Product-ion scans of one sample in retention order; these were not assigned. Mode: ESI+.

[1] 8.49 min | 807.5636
Major, 10-100% at m/z 511.286 / 807.564.
Minor, 0-10% at m/z 109.073 / 199.003 / 239.220 / 339.283 / 353.294 / 375.275 / 467.288 / 483.288 / 489.305 / 512.287 / 513.289 / 523.321 / 551.318 / 552.321 / 553.317 / 631.533 / 632.533 / 685.430 / 686.439 / 805.585.

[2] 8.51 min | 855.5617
Major, 10-100% at m/z 573.300 / 855.562.
Minor, 0-10% at m/z 192.118 / 198.109 / 559.281 / 560.289 / 574.300.

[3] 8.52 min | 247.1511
Major, 10-100% at m/z 124.060 / 148.062 / 165.091.
Minor, 0-10% at m/z 107.030 / 125.063.

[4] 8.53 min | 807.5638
Major, 10-100% at m/z 511.285 / 807.562.
Minor, 0-10% at m/z 90.944 / 158.941 / 226.935 / 339.280 / 483.287 / 512.290 / 523.323 / 551.317 / 552.323 / 631.528 / 632.515 / 673.549 / 685.439 / 805.579.

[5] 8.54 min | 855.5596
Major, 10-100% at m/z 855.562.
Minor, 0-10% at m/z 158.939 / 226.931 / 341.233 / 559.291 / 573.301 / 793.588.

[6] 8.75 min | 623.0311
Major, 10-100% at m/z 331.943 / 393.964 / 413.968 / 455.982 / 475.991 / 477.985 / 540.005 / 541.006 / 558.017 / 623.032.
Minor, 0-10% at m/z 247.915 / 269.925 / 274.920 / 289.933 / 290.915 / 309.940 / 351.951 / 371.960 / 373.958 / 411.976 / 415.966 / 457.977.

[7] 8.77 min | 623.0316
Major, 10-100% at m/z 331.946 / 393.966 / 413.972 / 415.966 / 455.983 / 475.995 / 477.983 / 540.003 / 558.013 / 623.031.
Minor, 0-10% at m/z 274.919 / 287.936 / 289.927 / 292.914 / 329.945 / 351.955 / 352.930 / 373.956 / 395.962 / 478.983 / 541.009 / 621.406.

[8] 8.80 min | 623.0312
Major, 10-100% at m/z 331.947 / 393.964 / 413.970 / 415.969 / 455.983 / 475.985 / 477.985 / 540.004 / 541.006 / 558.013 / 623.030.
Minor, 0-10% at m/z 226.933 / 247.919 / 268.972 / 289.931 / 329.942 / 351.948 / 373.955 / 391.967 / 457.973 / 559.016 / 619.436.

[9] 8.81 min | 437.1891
Major, 10-100% at m/z 267.102 / 437.189.
Minor, 0-10% at m/z 90.945 / 303.110 / 435.196.

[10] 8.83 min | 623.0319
Major, 10-100% at m/z 331.944 / 393.963 / 415.965 / 455.983 / 475.990 / 477.986 / 540.003 / 541.007 / 558.013 / 623.031.
Minor, 0-10% at m/z 125.966 / 158.940 / 283.249 / 290.920 / 351.950 / 352.946 / 353.947 / 411.977 / 413.972 / 416.955 / 457.978 / 478.979.

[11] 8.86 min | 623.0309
Major, 10-100% at m/z 331.944 / 351.949 / 393.961 / 455.984 / 475.990 / 477.983 / 540.005 / 558.017 / 623.032.
Minor, 0-10% at m/z 158.941 / 226.936 / 269.924 / 289.929 / 292.918 / 333.938 / 413.976 / 415.968 / 416.954 / 478.979 / 541.007 / 559.015 / 621.408.

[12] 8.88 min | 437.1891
Major, 10-100% at m/z 158.941 / 162.974 / 437.187.
Minor, 0-10% at m/z 226.935 / 237.097 / 303.113 / 435.207 / 435.267.

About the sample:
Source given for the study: Skin microbe isolates
Mass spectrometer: impact HD
Sample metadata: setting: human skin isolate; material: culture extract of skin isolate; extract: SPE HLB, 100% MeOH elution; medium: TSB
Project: Human Skin Microbiome Isolates
Keywords: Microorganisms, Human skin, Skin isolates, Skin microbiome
